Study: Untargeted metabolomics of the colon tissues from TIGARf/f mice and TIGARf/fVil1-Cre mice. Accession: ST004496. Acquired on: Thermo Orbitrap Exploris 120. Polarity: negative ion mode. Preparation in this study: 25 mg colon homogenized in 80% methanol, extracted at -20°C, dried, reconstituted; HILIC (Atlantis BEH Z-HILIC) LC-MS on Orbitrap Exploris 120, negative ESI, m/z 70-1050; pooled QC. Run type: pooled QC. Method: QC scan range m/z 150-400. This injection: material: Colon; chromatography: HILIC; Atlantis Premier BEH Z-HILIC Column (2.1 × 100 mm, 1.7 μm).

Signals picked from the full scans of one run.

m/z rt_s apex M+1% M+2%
167.0362 222 5.6e3 - -
299.2592 222 4.5e3 - -
159.0188 222 3.6e3 - -
254.9609 222 1.2e4 - -
194.9398 222 1.2e4 - -
378.9551 222 6.1e3 - -
222.9368 222 5.6e3 - -
265.9870 222 3.9e3 - -
396.2175 222 3.3e3 - -
171.0306 222 3.3e3 - -
177.0410 222 3.2e3 - -
293.8910 222 3.2e3 - -
246.9812 222 1.9e4 - -
294.0231 222 1.2e4 - -
372.0293 222 9.8e3 - -
231.0690 222 9.7e3 - -
163.0372 222 6.6e3 - -
164.0215 222 6.4e3 - -
374.9193 222 5.5e3 - -
162.0421 222 4.5e3 - -
213.0131 222 3.9e3 - -
304.2364 222 3.6e3 - -
217.0168 222 3.4e3 - -
153.0670 222 3.2e3 - -
314.9290 223 7.5e3 - -
360.9889 223 5.1e3 - -
299.9270 223 4.6e3 - -
310.9482 223 3.9e3 - -
344.9576 223 3.9e3 - -
187.0497 223 3.2e3 - -
296.9521 223 2.2e4 - -
243.0622 223 1.8e4 - -
292.8915 223 1.5e4 - -
217.0661 223 9.0e3 - -
254.9421 223 5.7e3 - -
258.9578 223 4.4e3 - -
250.9823 223 3.6e3 - -
297.9349 223 3.6e3 - -
281.9609 223 3.4e3 - -
224.9790 223 5.7e3 - -
